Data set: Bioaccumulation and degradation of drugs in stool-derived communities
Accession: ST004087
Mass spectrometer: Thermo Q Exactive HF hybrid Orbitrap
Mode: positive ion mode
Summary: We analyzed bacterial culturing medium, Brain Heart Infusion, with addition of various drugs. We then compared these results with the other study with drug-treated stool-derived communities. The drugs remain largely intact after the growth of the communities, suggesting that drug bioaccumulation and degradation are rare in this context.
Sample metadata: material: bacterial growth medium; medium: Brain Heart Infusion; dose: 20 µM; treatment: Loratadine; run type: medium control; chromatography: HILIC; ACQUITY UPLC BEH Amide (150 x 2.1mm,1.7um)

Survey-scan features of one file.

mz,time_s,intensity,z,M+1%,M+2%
236.9626,42,4.4e6,-,-,-
227.1390,42,4.0e6,1,14,-
421.2444,42,8.9e5,-,-,-
218.9757,42,8.1e5,-,-,-
241.0819,42,7.7e5,-,-,-
301.1760,42,5.1e5,-,-,-
128.5138,43,2.4e6,-,-,-
217.9772,43,2.3e6,-,-,-
229.1547,43,2.1e6,-,-,-
139.9879,43,1.4e6,-,-,-
235.1804,43,1.1e6,-,-,-
547.2792,43,5.5e5,-,-,-
147.0917,43,4.1e5,-,-,-
280.1657,43,4.0e5,-,-,-
173.1285,43,3.9e6,-,-,-
199.9753,43,1.6e6,-,-,-
213.1022,43,9.2e5,-,-,-
211.1441,43,6.2e5,-,-,-
228.1960,43,5.8e5,-,-,-
151.0867,43,4.0e5,-,-,-
122.0966,43,3.3e6,-,-,-
128.0707,43,2.3e6,-,-,-
309.1555,43,1.1e6,-,-,-
368.9026,43,7.8e5,-,-,-
130.9665,43,4.7e5,-,-,-
282.1448,43,4.7e5,-,-,-
191.1392,43,4.3e5,-,-,-
194.0812,43,4.2e5,-,-,-
122.0602,43,4.2e5,-,-,-
168.0630,44,2.6e6,-,-,-
263.9987,44,1.4e6,-,-,-
111.0205,44,1.2e6,-,-,-
208.0968,44,1.1e6,-,-,-
331.9150,44,1.0e6,-,-,-
237.1233,44,6.4e5,-,-,-
222.9716,44,5.9e5,-,-,-
113.0712,44,5.0e5,-,-,-
296.0328,44,4.4e5,-,-,-
241.1699,44,1.1e6,-,-,-
132.0656,44,6.5e5,-,-,-
227.0112,44,6.4e5,-,-,-
153.0659,44,3.5e5,-,-,-
331.1377,44,3.3e5,-,-,-
174.0761,45,1.5e6,-,-,-
201.1234,45,1.4e6,-,-,-
342.0746,45,1.1e6,-,-,-
370.2337,45,1.1e6,-,-,-
223.9884,45,8.7e5,-,-,-
301.0482,45,8.0e5,-,-,-
92.0373,45,6.2e5,-,-,-
195.1228,45,4.5e5,-,-,-
156.0655,45,3.3e6,1,8,-
124.0758,45,3.1e6,1,12,-
159.1129,45,1.3e6,-,-,-
511.2553,45,1.0e6,-,-,-
70.0656,45,8.1e5,-,-,-
198.1127,45,7.5e5,-,-,-
296.0693,45,6.2e5,-,-,-
141.9834,45,6.0e5,-,-,-
140.9958,45,5.9e5,-,-,-
325.2275,46,2.9e6,1,23,-
439.1322,46,6.0e5,-,-,-
169.0761,46,3.8e6,-,-,-
261.1446,46,7.2e5,-,-,-
296.1354,46,6.9e5,-,-,-
345.0791,46,3.7e5,-,-,-
227.1542,46,3.6e6,1,18,-
159.9692,46,2.0e6,-,-,-
291.1550,46,1.2e6,-,-,-
317.0302,46,1.0e6,-,-,-
180.1019,46,8.8e5,-,-,-
252.1231,46,8.0e5,-,-,-
247.1075,46,7.0e5,-,-,-
212.0918,46,6.2e5,-,-,-
184.0968,46,5.8e5,-,-,-
235.1077,46,5.6e5,-,-,-
376.0591,46,4.1e5,-,-,-
266.1499,46,3.8e5,-,-,-
98.5123,47,3.3e6,-,-,-
60.0449,47,2.8e6,-,-,-
113.9639,47,1.8e6,-,-,-
158.0812,47,1.7e6,-,-,-
139.9633,47,6.1e5,-,-,-
269.1132,47,5.1e5,-,-,-
111.0556,47,4.7e5,-,-,-
280.1811,47,4.2e5,-,-,-
112.0760,47,3.8e5,-,-,-
180.9898,47,2.0e6,-,-,-
176.0918,47,1.9e6,-,-,-
328.9155,47,1.8e6,-,-,-
287.8888,47,9.4e5,-,-,-
359.2654,47,6.2e5,-,-,-
291.1341,47,6.1e5,-,-,-
335.0326,47,6.0e5,-,-,-
169.9774,47,4.9e5,-,-,-
109.0226,47,4.1e5,-,-,-
226.0121,47,4.0e5,-,-,-
473.1163,47,3.6e5,-,-,-
330.9161,47,3.1e5,-,-,-
186.9810,48,1.5e6,-,-,-
425.9721,48,7.9e5,-,-,-
327.1552,48,5.2e5,-,-,-
110.5221,48,4.8e5,-,-,-
305.8994,48,4.8e5,-,-,-
78.8253,48,4.2e5,-,-,-
455.2867,48,3.9e5,-,-,-
171.1128,48,3.7e5,-,-,-
283.1652,48,3.2e5,-,-,-
123.0476,48,3.1e5,-,-,-
136.0758,48,2.9e5,-,-,-
270.1814,48,2.9e5,-,-,-
88.1125,48,4.0e6,-,-,-
138.9954,48,3.2e6,-,-,-
257.1497,48,2.2e6,1,10,-
130.0864,48,2.1e6,-,-,-
168.1132,48,1.7e6,-,-,-
197.0922,48,1.5e6,-,-,-
280.0431,48,1.2e6,-,-,-
97.9691,48,1.1e6,-,-,-
441.2710,48,1.1e6,1,23,-
224.0117,48,1.1e6,-,-,-
211.1264,48,9.9e5,-,-,-
336.1896,48,9.3e5,-,-,-
255.1339,48,8.7e5,-,-,-
358.0569,48,7.6e5,-,-,-
246.1337,48,6.5e5,-,-,-
396.2131,48,5.6e5,-,-,-
95.0608,48,4.9e5,-,-,-
339.1553,48,3.3e5,-,-,-
303.1551,48,2.9e5,-,-,-
185.0970,48,4.0e6,1,12,-
321.0695,48,1.4e6,1,15,-
200.9957,48,1.1e6,-,-,-
210.1125,48,8.0e5,-,-,-
181.9883,48,7.6e5,-,-,-
194.1037,48,7.2e5,-,-,-
238.1074,48,6.8e5,-,-,-
234.1336,48,5.7e5,-,-,-
236.0530,48,5.1e5,-,-,-
279.1334,48,4.9e5,-,-,-
267.1325,48,4.7e5,-,-,-
408.1014,48,3.2e5,-,-,-
178.0863,48,3.1e5,-,-,-
140.9618,48,3.0e5,-,-,-
196.1081,48,2.9e5,-,-,-
287.1601,48,2.9e5,-,-,-
110.0651,49,1.9e6,-,-,-
437.1167,49,1.4e6,1,22,-
423.1033,49,1.1e6,1,20,-
493.2659,49,8.1e5,1,36,-
153.1023,49,4.6e5,-,-,-
123.0967,49,4.0e5,-,-,-
478.1433,49,3.5e5,-,-,-
252.1343,49,3.4e5,-,-,-
200.0854,49,3.3e5,-,-,-
152.1434,49,3.1e5,-,-,-
187.1077,49,5.8e5,-,-,-
464.1283,49,3.6e5,-,-,-
271.1653,50,1.2e6,-,-,-
113.0348,50,9.3e5,-,-,-
129.0660,50,7.4e5,-,-,-
192.0767,50,5.6e5,-,-,-
366.2002,50,3.2e5,-,-,-
245.1497,50,1.6e6,-,-,-
266.1653,50,1.2e6,1,22,-
277.1396,50,1.0e6,-,-,-
340.0592,50,8.9e5,-,-,-
249.0058,50,4.0e5,-,-,-
307.9787,50,3.8e5,-,-,-
299.0326,50,1.7e6,1,17,-
439.9841,50,3.8e5,-,-,-
252.0843,50,3.6e5,-,-,-
192.0690,51,1.2e6,-,-,-
480.1547,51,8.1e5,-,-,-
294.0536,51,7.2e5,-,-,-
143.0816,51,6.2e5,-,-,-
130.1591,51,6.2e5,-,-,-
89.5071,51,5.8e5,-,-,-
179.0790,51,4.3e5,-,-,-
344.2181,51,2.3e6,1,17,-
197.1109,51,2.2e6,-,-,-
280.0375,51,8.4e5,-,-,-
255.1704,51,5.4e5,-,-,-
241.1184,51,4.6e5,-,-,-
79.0096,51,4.4e5,-,-,-
305.1132,51,4.0e5,-,-,-
282.0539,51,3.1e5,-,-,-
285.0168,52,1.6e6,-,-,-
115.0868,52,1.5e6,-,-,-
116.1436,52,1.5e6,-,-,-
398.0218,52,1.4e6,1,18,-
477.2437,52,1.4e6,1,21,-
172.0969,52,1.3e6,-,-,-
326.0433,52,1.3e6,-,-,-
328.0592,52,1.2e6,1,17,-
466.1405,52,1.1e6,1,26,-
266.0903,52,9.9e5,-,-,-
337.1394,52,5.5e5,-,-,-
579.1431,52,4.4e5,-,-,-
509.1811,52,1.0e6,1,28,-
